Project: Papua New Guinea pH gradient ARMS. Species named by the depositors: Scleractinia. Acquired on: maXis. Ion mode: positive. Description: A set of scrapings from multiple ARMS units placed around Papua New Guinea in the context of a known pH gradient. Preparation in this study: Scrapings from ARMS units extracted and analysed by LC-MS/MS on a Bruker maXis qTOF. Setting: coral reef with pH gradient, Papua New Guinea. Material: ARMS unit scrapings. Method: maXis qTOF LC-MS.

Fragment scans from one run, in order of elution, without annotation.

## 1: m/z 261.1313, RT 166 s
Peak m/z  Rel. Int.
104.0556  1738
110.0723  951
110.0911  1443
114.0881  1443
118.9299  1344
119.0624  1639
128.9493  1639
131.0529  2458
142.0487  885
145.0747  853
162.9287  1443
162.9744  2164
166.1581  1443
167.0881  2164
169.9714  1410
171.0863  1147
183.1519  1999
186.0479  1606
200.9222  1311
201.0464  1279
211.9445  1082
214.1435  1279
214.9481  1016
218.0815  1443
231.9287  1836
243.1265  1246
245.0606  1999
261.1296  9999

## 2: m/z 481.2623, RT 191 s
Peak m/z  Rel. Int.
99.0481   331
116.0288  298
125.0204  311
132.1009  370
155.0647  305
161.9701  395
162.9137  318
171.0761  337
184.0610  344
185.1372  344
206.1382  305
215.9854  357
227.0450  370
241.1418  389
251.0950  305
251.1297  305
261.0854  389
262.9249  344
265.1725  298
277.1037  324
288.0564  331
289.8833  337
300.1137  298
304.0678  363
309.9222  324
310.0869  415
320.1126  331
355.0362  298
385.9200  370
396.8654  344
401.9845  337
430.8638  318
447.1761  370
464.1988  493
478.0520  318
481.2625  9999

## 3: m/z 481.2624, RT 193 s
Peak m/z  Rel. Int.
102.0515  851
135.0127  998
157.1359  1013
158.1279  837
169.1397  778
170.0572  661
181.1002  984
183.1495  763
186.1323  690
188.9505  734
212.1070  705
229.0526  940
235.0705  646
240.0613  705
250.1214  720
251.1706  954
252.1178  720
259.1306  881
266.9124  822
276.9678  632
300.9072  807
323.9053  763
336.2928  1057
337.0523  705
348.0991  969
351.8595  1013
369.0466  646
380.1358  646
393.0131  749
408.0885  734
425.1653  1101
433.2548  720
449.2913  749
461.6766  646
471.0459  881
481.2629  9999

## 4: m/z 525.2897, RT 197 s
Peak m/z  Rel. Int.
130.0473  1384
171.0917  1512
174.0749  1307
226.1222  1435
235.1101  1487
240.1198  1410
250.1812  1153
264.9650  1461
284.1380  1025
295.1421  1359
306.9372  1025
312.9460  1256
320.3155  1461
323.1437  1794
324.8910  1128
340.0771  1000
340.1835  1051
344.1890  1512
346.2486  1282
356.4099  1256
361.1483  1615
362.0642  1179
371.9695  1384
374.8307  1025
386.1896  1051
386.2170  974
398.4051  974
401.1628  1179
413.1335  1461
415.2249  1230
425.0462  1179
426.0398  1333
430.1328  1615
436.2300  1307
509.9987  1512
525.2859  9999

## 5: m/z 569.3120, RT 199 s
Peak m/z  Rel. Int.
136.0064  1005
155.0818  1053
167.0315  1507
183.1439  1028
201.1142  1005
245.1105  909
258.9830  1244
261.0819  981
270.0623  1531
282.9113  1053
284.1176  765
308.1865  861
312.8331  1363
361.3788  1363
362.8672  1244
371.0063  1411
371.1136  1028
375.1464  1148
383.1603  1388
400.7998  957
400.8795  1388
403.2339  1675
423.0951  1794
423.9798  837
427.8817  1363
434.0916  885
439.9621  1507
453.8626  1316
470.9029  957
474.1129  1124
493.2170  1124
551.0169  1028
552.3445  861
559.7217  1411
563.2350  1172
569.3125  9999

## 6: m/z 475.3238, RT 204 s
Peak m/z  Rel. Int.
107.0513  1394
120.0778  1233
160.1139  1340
163.0434  1313
195.9243  1930
199.0230  1207
220.0585  1555
223.9254  2546
225.1658  992
237.1104  1045
256.9793  1286
263.1414  1367
266.0777  1394
268.9422  1795
276.1705  1555
292.9072  2037
294.8963  1582
299.1632  1126
307.8777  1582
309.0437  1126
317.9694  1019
326.1158  1286
326.3639  992
338.9041  1313
341.1574  1045
349.1139  1072
368.8979  1072
373.1339  1501
379.8260  1207
385.1466  1072
388.9995  1367
392.8991  1180
418.0717  1126
430.1912  1126
460.1774  1313
475.3253  9999

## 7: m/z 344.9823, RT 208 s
Peak m/z  Rel. Int.
98.0958   1365
107.0492  1216
124.0832  1216
130.0662  1365
145.0486  1216
169.1062  1588
185.0453  1588
187.9889  1415
193.0543  1415
194.9337  1415
197.9992  1241
200.0941  1439
207.9912  1340
211.1113  1191
221.0529  1712
222.0439  1439
238.9988  1191
241.0060  1463
241.0771  1340
247.9859  1365
249.0432  1489
255.0463  1389
260.9055  1241
262.8637  1216
273.0998  1191
278.9888  1415
292.0562  1638
294.1516  1489
300.9351  1514
327.9608  7294
328.9601  1439
329.9587  9999
330.9621  2134
332.9626  1538
342.9808  1836
344.9828  4292

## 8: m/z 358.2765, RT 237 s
Peak m/z  Rel. Int.
88.8883   601
93.0739   671
110.0952  1496
111.1062  895
112.1112  783
121.0839  825
147.0783  643
159.1152  895
166.0887  825
169.9557  1007
172.1343  741
175.1318  839
176.1426  699
182.0197  1021
185.9257  755
201.0378  559
201.0660  783
201.0858  1007
201.1507  573
205.0677  601
210.1883  727
212.0777  727
234.0916  545
239.1890  755
242.0601  573
260.3073  657
260.9286  699
272.9347  769
289.0634  615
296.8914  601
304.9143  825
307.1076  615
311.9535  699
322.2485  587
340.2605  1063
358.2743  9999

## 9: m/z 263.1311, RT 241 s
Peak m/z  Rel. Int.
98.0956   9999
99.0979   1244
105.0711  539
112.1105  1211
113.1187  485
114.9485  507
117.0573  650
122.0627  705
134.0591  496
136.9038  650
146.9987  463
152.0269  606
152.9281  584
154.0623  561
154.9084  463
155.0736  1300
157.0784  650
164.0259  925
166.0217  518
171.1280  407
181.0812  650
182.0278  892
182.9043  639
186.9938  429
190.0409  1090
202.9387  441
205.0393  628
214.9306  429
220.1112  628
230.0564  617
232.0834  474
261.1251  859

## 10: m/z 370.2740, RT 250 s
Peak m/z  Rel. Int.
103.0572  600
120.0801  713
121.0610  745
134.0952  1282
135.1051  590
136.1065  631
137.1112  641
143.0824  538
148.1124  713
149.1202  1323
150.1273  879
160.1120  962
162.1259  4809
163.1282  631
164.1326  641
181.1563  579
183.0793  569
189.0406  507
190.1586  3320
205.1620  651
212.1475  569
214.0184  579
214.1587  579
221.1726  983
239.1216  527
245.1823  527
252.0481  590
256.1246  600
262.1669  548
265.1982  672
273.0074  631
290.8361  517
297.2141  672
305.1301  600
307.7325  600
370.2732  9999

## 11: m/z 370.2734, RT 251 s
Peak m/z  Rel. Int.
105.0649  1061
109.0992  1512
117.0059  1777
122.0889  1352
155.0717  1194
159.1104  1804
160.0554  1300
162.1258  4006
162.9157  690
163.1140  1459
175.1290  1141
176.1474  1114
188.1438  1220
190.1577  1432
197.8812  1379
204.0541  1485
222.1896  1671
232.9388  1485
233.9331  1723
240.9032  2015
243.0797  955
251.1700  1565
259.0531  2148
260.8886  1194
266.9117  1723
276.8445  1273
295.1790  1167
296.2090  1379
303.0160  955
303.0437  1220
303.1373  1352
313.0192  928
315.1284  1008
318.9662  1300
367.9759  610
370.2724  9999

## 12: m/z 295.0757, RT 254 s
Peak m/z  Rel. Int.
91.0541   1503
94.0811   1137
96.0797   4677
110.9724  1266
117.9973  1459
137.0533  1352
154.0687  3413
164.0311  1288
181.0577  1459
185.9859  1373
187.9837  1030
188.0264  1180
189.0334  9999
190.0400  1481
191.0305  2661
195.0702  1352
197.9848  2854
198.9446  1395
198.9873  1308
204.9374  1116
207.0496  2189
212.0004  1030
216.9346  1073
217.1251  1288
224.0002  3091
226.0023  3369
228.0624  1352
230.0542  1030
236.0118  1288
242.9474  1330
243.0856  1545
248.0019  1159
254.0176  1352
254.0346  1631
255.0244  1308
295.0787  5727

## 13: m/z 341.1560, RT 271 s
Peak m/z  Rel. Int.
97.9874   1215
98.0942   9999
99.1057   1557
101.9451  1557
112.1115  1215
136.0485  1682
143.0827  1931
151.0173  3488
174.0751  2180
180.0921  1433
189.0328  1215
190.1001  1526
192.0464  2055
194.0429  1526
197.1324  1371
209.0432  1806
209.1612  1900
216.0559  1463
226.1160  1682
226.9673  1215
236.9205  1121
239.0728  1744
241.0951  1900
242.1166  1526
243.9528  1526
244.1368  1714
247.0693  1838
254.9066  1495
257.1006  1215
261.1179  1371
264.9071  2212
271.0810  1806
271.1335  1152
295.0741  1744
310.0067  1339
339.1497  1184

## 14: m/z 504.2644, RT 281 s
Peak m/z  Rel. Int.
133.1024  548
269.0301  603
297.0771  1000
297.1217  795
303.8628  630
308.1693  699
328.7985  521
346.9527  575
352.0575  507
354.0768  726
358.0915  781
361.1901  740
374.0106  534
380.6561  863
390.3191  753
402.0882  712
405.7601  685
407.0038  726
418.4010  575
442.2574  630
457.6828  699
461.2534  795
465.2715  726
474.2304  466
480.2607  726
483.1436  548
486.2491  1699
487.2556  712
487.3391  561
487.7661  726
488.3008  657
501.1654  671
501.2189  561
501.8697  616
502.4539  575
504.2626  9999

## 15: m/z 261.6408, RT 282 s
Peak m/z  Rel. Int.
107.0863  9395
112.9877  7722
132.1010  6061
134.9387  6967
142.1580  6665
143.9911  6816
160.9863  8032
174.9821  6061
177.9563  4848
179.9691  8032
184.8666  8481
193.0819  7877
196.0161  9999
196.1275  8481
198.9555  6665
200.9028  6061
214.9105  3636
216.0616  2424
218.9586  5755
223.9876  6061
226.1702  7575
231.1387  7273
242.9222  3636
254.9446  7420
256.9218  7420

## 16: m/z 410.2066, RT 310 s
Peak m/z  Rel. Int.
97.0637   497
109.1100  788
123.0832  691
134.0548  727
136.0067  788
158.0380  594
178.1238  558
185.0074  509
189.0355  812
195.8797  533
205.9099  666
213.8849  630
223.2140  545
223.9371  643
234.1452  9999
235.1491  2012
236.1614  643
247.1248  897
248.2618  545
252.1560  788
254.1097  679
255.1004  606
263.1543  800
293.0605  582
294.0391  485
298.1211  497
303.1592  594
306.2021  1782
307.1922  751
320.1236  654
339.2156  545
347.0791  691
357.2299  533
359.2489  521
368.2522  594
410.2117  1976

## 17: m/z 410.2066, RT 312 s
Peak m/z  Rel. Int.
135.1052  657
143.0873  705
149.1349  413
186.9233  705
204.1429  572
211.1488  803
218.9261  535
219.0262  803
221.1106  511
221.1521  560
227.0450  499
227.1470  426
229.9269  438
232.0928  620
234.1456  9999
234.1865  693
235.1457  1411
261.1465  718
263.1637  475
272.9286  560
285.1757  487
289.0571  560
306.2000  2312
306.6724  499
307.2139  572
321.1318  560
328.1817  572
339.1200  450
343.1671  547
350.9418  511
363.1899  462
410.2026  815

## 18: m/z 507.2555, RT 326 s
Peak m/z  Rel. Int.
107.9653  1564
158.9622  1564
193.0816  1888
214.9160  1947
220.9328  1504
220.9530  679
223.0905  944
234.9177  1622
236.9506  1327
251.1263  708
256.9214  1180
259.0728  1387
283.1322  1622
293.2234  1681
303.9283  2065
313.0022  1121
326.9243  1445
332.8052  1062
333.2119  1180
346.9523  1416
347.9465  826
363.2123  1297
386.2598  1210
386.3536  2005
388.2062  737
405.8719  1445
420.7976  590
422.1704  1150
458.3084  1210
478.0384  796
504.3689  472
505.1738  1327
507.2491  9999

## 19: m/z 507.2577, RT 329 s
Peak m/z  Rel. Int.
195.0979  1583
209.1181  1389
220.9423  833
227.1833  1333
247.1501  1750
266.2078  972
279.0556  1306
288.9189  1444
298.2451  639
309.0999  1583
310.9080  972
318.6833  1055
318.9534  917
318.9890  722
321.2501  555
334.8570  1999
338.9226  917
350.0966  1389
350.9051  1028
352.1888  1222
353.1642  1028
357.9301  1139
378.7990  972
379.1981  722
398.8947  1278
419.1673  1417
429.2179  778
449.2921  1166
460.8525  1055
464.3197  1111
470.3645  528
480.4578  1250
493.1256  1000
507.2535  9999

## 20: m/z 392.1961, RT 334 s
Peak m/z  Rel. Int.
105.0652  771
127.9863  680
131.0804  892
137.1300  454
166.0839  742
174.9452  1044
179.1077  726
189.9997  651
197.0819  923
214.0943  756
216.0937  817
244.0836  469
247.0996  469
267.1011  1301
269.0986  847
288.1926  9999
289.1986  4206
290.1918  680
290.2155  726
299.0735  953
305.1999  620
310.7672  1256
310.8795  908
327.1262  499
331.0398  680
331.2752  484
333.1288  560
334.6817  742
336.1944  892
337.6848  424
347.0603  832
366.0401  590
367.1871  605
374.2262  529
388.3204  499
392.2006  726

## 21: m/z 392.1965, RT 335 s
Peak m/z  Rel. Int.
151.0758  897
157.0162  878
171.0267  801
173.8256  763
183.0633  1011
186.0862  801
188.9149  687
203.1091  992
207.0994  859
212.9107  859
227.0900  820
247.2341  1297
255.0334  859
255.0589  1011
267.9083  1221
275.1558  1393
277.1434  725
279.0085  916
279.1814  916
283.0455  801
285.1060  954
288.1947  9999
289.1519  897
289.2000  1145
290.8781  1050
297.1594  1432
298.1586  1050
307.1326  649
317.0541  954
319.1412  859
319.1839  801
320.0912  687
335.1478  820
344.3441  820
346.1451  725
392.1971  2252

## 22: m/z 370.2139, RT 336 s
Peak m/z  Rel. Int.
97.0655   1343
99.0859   1031
105.0670  1070
107.0450  914
108.0895  1089
109.1006  1031
110.1017  1595
111.0800  4553
111.1127  1186
113.0575  1070
115.0252  817
121.0992  1148
122.0725  1167
124.1075  895
125.0159  875
128.1048  1693
139.1088  1167
140.1199  992
143.0230  1401
144.0913  778
149.0960  992
156.1378  837
157.0860  973
197.0748  1926
197.9909  914
199.0733  778
206.9591  856
211.2008  1012
212.2114  701
262.2122  1323
268.2641  9999
269.2633  1712
301.9162  817
315.1328  759
344.9612  895
349.1573  798

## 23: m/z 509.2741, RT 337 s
Peak m/z  Rel. Int.
107.9698  1242
133.0981  1263
177.0737  1221
200.9484  771
220.9336  964
222.9884  749
231.1332  1199
236.9269  749
237.1935  600
254.0751  514
267.0789  1221
275.1597  1135
293.0541  964
328.8643  964
347.2242  535
351.9276  707
352.8915  942
356.2230  856
357.2078  835
365.1277  771
396.3075  535
401.2197  621
422.8060  792
448.8665  664
471.3063  385
489.2665  643
509.2730  9999

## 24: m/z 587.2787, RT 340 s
Peak m/z  Rel. Int.
109.0953  817
158.9624  1387
173.0786  4382
174.0907  891
175.0320  891
190.1232  1584
191.1839  1139
195.1087  1064
203.1374  1238
213.1024  1262
214.2515  1064
270.9758  1238
276.2165  1659
298.9013  817
298.9254  1559
386.1976  866
409.2875  1361
437.1968  9999
438.1899  6064
438.2256  1064
438.8987  842
439.2032  940
442.2824  718
444.0882  1435
472.2994  965
504.7897  1337
509.1228  1163
518.2659  1039
527.1523  965
529.1373  916
530.2366  965
538.2775  866
549.1364  1262
566.7220  990
566.8831  866
585.2924  718

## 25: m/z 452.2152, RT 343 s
Peak m/z  Rel. Int.
133.0360  1500
158.0831  1550
161.0901  1300
169.1400  1025
184.8857  1274
210.1859  1300
222.8977  1300
232.1656  1424
241.0803  1000
256.9061  1100
266.2131  2649
267.2120  1025
281.1540  1500
288.1933  9999
289.1978  1324
295.9637  1200
296.8718  1000
305.1030  1050
310.1679  1925
311.2590  1474
315.1509  1025
316.1834  1200
323.2233  1424
325.0674  1374
333.2092  1374
348.2120  4875
349.2149  2099
359.2453  1175
370.2181  1274
373.1187  1125
392.1981  9872
393.1983  1700
394.1939  2175
396.3112  1450
436.2433  1525
452.2156  4899

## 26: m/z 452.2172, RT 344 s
Peak m/z  Rel. Int.
114.1011  1144
126.0887  1546
139.1229  1144
148.1160  1123
154.1245  1780
156.1373  1526
190.0438  1398
217.0721  975
232.1688  1208
233.0338  1208
266.2122  1123
272.9355  932
282.9119  1356
287.0948  932
288.1911  9999
289.1964  2649
291.2610  1059
300.8765  1250
305.2141  1102
337.1002  1144
341.3044  911
348.2154  6884
349.0619  1462
349.2159  1800
350.2192  953
351.1547  1038
356.0535  911
367.1836  1165
369.1273  2925
370.2009  1165
392.1943  4533
393.2038  2436
394.1937  1927
415.1713  1144
449.1863  1165
452.2167  1780

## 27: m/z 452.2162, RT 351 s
Peak m/z  Rel. Int.
104.1046  1455
144.0008  1247
149.0938  1201
177.1265  1131
197.0374  1178
207.0682  1108
215.1150  1247
216.0706  1271
222.9466  993
223.1011  1063
224.9331  1039
225.0823  1155
234.1472  9999
235.1463  4040
241.1046  1039
256.8941  1131
265.1145  1501
270.8779  1039
276.1673  1385
277.1670  1271
286.1010  1131
286.9095  1039
291.0981  1224
294.1689  1986
321.1501  1178
331.1597  1593
332.1782  1178
336.1729  1639
349.1699  1339
349.2740  1224
356.2152  2147
392.1932  4226
393.1992  1085
394.1915  1063
405.2316  1131
452.2139  9330

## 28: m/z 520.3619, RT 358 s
Peak m/z  Rel. Int.
90.9056   334
100.1087  342
104.1045  428
121.1104  373
131.0986  428
144.9335  319
145.1060  420
158.9700  404
184.0745  327
236.1475  521
241.0738  443
256.8978  358
267.2084  443
274.9247  428
278.8690  327
287.9619  319
293.2203  459
309.2043  459
321.2495  451
333.1687  435
350.8821  342
364.8835  397
381.1999  381
406.8593  381
415.2520  311
415.2844  428
417.2985  397
449.1817  521
453.1469  319
460.2709  334
473.3250  474
486.0614  311
502.3513  350
517.1113  358
518.8461  576
520.3613  9999

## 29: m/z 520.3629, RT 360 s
Peak m/z  Rel. Int.
123.0433  722
127.0245  555
143.0874  709
144.0998  1250
156.1372  666
184.0798  917
186.1053  611
200.9959  847
212.0724  792
215.0155  583
220.9302  778
226.9311  625
236.1490  931
237.1593  736
269.3338  820
271.2578  639
277.0706  861
299.1148  569
320.0273  722
324.1132  889
335.1261  695
365.1726  820
381.2000  722
388.0617  917
388.3126  750
417.1604  778
417.2905  861
444.6799  569
445.1753  555
445.2341  555
449.2662  889
473.3252  597
502.3559  625
503.3020  764
517.3967  542
520.3637  9999

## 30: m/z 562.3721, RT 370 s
Peak m/z  Rel. Int.
104.1064  3640
121.1019  943
132.1035  1162
144.0964  1426
158.9667  811
220.9395  1294
269.0992  965
274.1175  1162
282.8687  658
291.1662  1294
293.2074  1360
294.1555  943
295.2213  877
297.2424  921
299.1016  1338
307.1542  855
318.2005  877
321.2074  899
328.2509  921
343.0683  1009
390.0605  833
393.2113  877
395.1039  943
402.2527  1272
409.9087  702
410.1465  658
412.1844  899
429.1356  680
442.1788  921
447.2445  1096
502.2944  658
510.7959  702
515.3670  592
547.3297  702
560.3283  965
562.3741  9999

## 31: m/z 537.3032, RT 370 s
Peak m/z  Rel. Int.
104.1048  2369
129.0628  1172
132.1017  3879
158.9703  1016
173.0920  1042
181.1622  1328
185.0943  1042
187.1524  1250
192.9164  1302
203.1776  1354
224.9482  1406
253.1243  1484
255.1389  1067
270.2071  1224
273.1035  1250
273.1529  1537
289.1525  3230
298.9227  1276
305.9068  1067
317.2214  1067
319.2593  859
336.8961  1328
338.9375  1120
372.2468  1172
374.8817  911
399.8892  1615
425.8026  989
475.2679  937
490.8525  1276
493.2629  1302
494.9174  1067
499.1547  911
511.1378  807
534.3906  2240
535.3829  1094
537.3066  9999

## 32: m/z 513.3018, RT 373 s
Peak m/z  Rel. Int.
118.0440  881
140.1505  1238
224.9387  976
234.0860  1262
236.9754  904
237.1132  1023
238.9709  738
249.1529  881
251.0193  547
253.0667  1262
257.1099  1119
289.1470  1071
317.2065  857
321.0390  1023
323.1714  1095
323.9196  904
351.2326  1214
363.1823  405
381.2231  1643
385.2399  976
390.8579  1190
401.0791  1190
433.2176  1119
451.1282  690
463.1403  714
473.0522  1000
481.3560  738
495.9927  976
508.1129  833
510.1562  809
513.3043  9999

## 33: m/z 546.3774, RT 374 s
Peak m/z  Rel. Int.
104.1066  871
106.0693  829
109.0996  829
145.1038  688
158.9626  506
184.0729  1474
186.0837  421
187.0351  927
194.9894  829
207.0767  787
218.1408  702
219.0736  913
234.1441  646
236.1400  688
275.1296  857
298.9017  576
304.2015  590
306.2441  492
320.1592  815
323.7696  773
326.8458  759
338.1937  829
347.2238  702
351.3487  660
366.8329  702
385.2521  590
393.8544  506
397.1672  632
413.0450  674
435.4246  632
439.1244  590
441.2939  983
442.2997  435
485.3044  618
486.0927  590
546.3737  9999

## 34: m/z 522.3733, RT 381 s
Peak m/z  Rel. Int.
73.0307   1149
104.1051  2768
132.9901  1488
158.9676  1749
173.0804  2324
184.0742  9999
185.0760  1566
186.0701  1540
193.0876  1149
205.0854  1645
208.1320  1201
220.9348  1201
236.1512  7807
238.1137  1122
269.2165  1305
304.9152  1645
305.8856  1749
306.1432  1175
334.8969  1305
339.2766  1488
351.1920  1435
360.9182  1305
373.0763  1305
395.2144  1279
399.1330  1515
408.9056  1435
417.2957  2663
424.1078  1566
433.2882  6816
433.3632  1357
434.2005  1566
434.2984  2820
459.1748  1462
504.3701  3369
505.3448  1566
522.3750  9267

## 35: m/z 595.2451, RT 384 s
Peak m/z  Rel. Int.
98.9728   1293
124.9936  2153
134.0822  1323
184.0069  1415
185.0721  1230
188.9230  1723
198.9765  1293
231.1808  1784
246.1524  1723
256.8959  1446
264.9676  1999
281.0132  1507
282.9838  1999
288.9216  1723
288.9960  1200
293.1690  2031
300.9866  1415
327.8967  1631
354.1852  1415
359.0446  1200
360.1580  1384
360.2448  1570
385.1460  1415
389.0616  1877
392.8708  1384
440.2169  1446
448.2033  1631
461.1163  1293
502.1903  1815
504.2574  1754
504.3468  2123
535.2248  1230
559.2089  1631
578.2643  1384
587.7212  1446
595.2401  9999

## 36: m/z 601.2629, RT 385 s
Peak m/z  Rel. Int.
147.0788  369
149.1254  428
158.9601  405
180.8862  440
226.9793  476
247.9453  464
269.8667  512
270.9827  381
272.9816  488
277.1570  512
280.2203  655
282.9119  512
289.1488  690
299.2115  762
325.0350  488
332.9440  512
355.9259  417
379.1398  690
392.9150  714
399.1688  393
424.2677  547
438.8496  643
444.2607  357
461.0403  500
481.2955  726
493.0503  607
497.2841  428
505.1392  393
518.9012  500
531.2781  393
539.3038  488
550.8968  559
597.3386  357
599.2488  476
599.2858  619
601.2628  9999

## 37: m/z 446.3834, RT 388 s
Peak m/z  Rel. Int.
91.9809   568
188.9177  768
222.9225  507
231.1599  553
232.0806  676
236.1336  353
245.1451  784
250.9342  676
282.8848  568
285.0815  568
301.2112  584
303.1555  1091
304.1126  829
307.9947  660
335.1260  937
349.8763  645
374.9695  507
380.9978  768
382.9894  553
389.2543  507
391.1335  614
394.8777  614
399.8844  630
401.1629  568
409.2835  922
411.2507  507
419.1707  860
423.1856  676
428.3806  399
430.2032  323
437.1909  430
442.8100  276
446.3831  9999

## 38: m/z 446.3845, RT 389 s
Peak m/z  Rel. Int.
123.1138  1671
133.0609  1063
155.1785  987
162.1142  1164
192.9157  1114
201.0887  2355
204.1368  810
218.1344  1291
220.9357  1291
230.0986  1012
230.9961  1215
234.9207  1266
264.9064  1266
266.8925  962
277.0933  911
278.8719  1139
285.2189  734
299.2451  861
313.1042  1139
313.1429  1291
316.2922  734
341.1749  861
361.1593  962
372.3568  911
373.8291  633
377.2114  1898
377.9229  962
385.2199  835
398.2378  886
403.4496  1240
404.7098  1291
415.2432  1012
419.1578  937
422.2316  1089
434.2573  1164
446.3806  9999

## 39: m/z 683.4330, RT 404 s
Peak m/z  Rel. Int.
158.9649  1191
175.9578  1612
246.9469  1588
273.1825  1241
289.8704  1340
339.1757  1340
352.8952  1092
364.8843  1266
375.9190  1116
408.8416  1116
419.0535  1340
475.2505  1463
478.9063  1241
481.1956  1092
496.1845  1017
505.0726  992
510.8364  1340
513.3539  1017
516.8093  1266
543.0405  1564
549.3849  1166
554.1674  968
559.4506  992
569.0947  1514
574.9924  1415
578.3953  992
584.2590  1737
587.3611  1067
591.2261  1340
599.1549  1116
610.2101  1365
612.3260  1340
627.3439  1017
635.8568  1067
640.3058  1340
683.4348  9999

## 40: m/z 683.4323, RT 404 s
Peak m/z  Rel. Int.
128.8429  1285
158.9619  1800
190.9220  1857
207.2047  1800
292.2320  1142
296.9870  1315
326.8733  1114
332.9099  1200
334.1747  1515
342.9265  1114
360.9054  1371
365.1866  943
372.1758  943
373.2408  1628
391.2031  1828
395.2166  1315
414.8696  1086
422.8733  943
486.3057  1257
492.0853  1628
519.1573  1457
521.1583  1343
528.8428  1171
530.8539  1114
532.7861  1315
535.1545  1285
555.1956  1086
555.2285  1200
581.4067  1485
591.1166  1257
596.3306  1628
609.7941  1285
661.1984  972
681.2138  1285
681.4379  1000
683.4289  9999
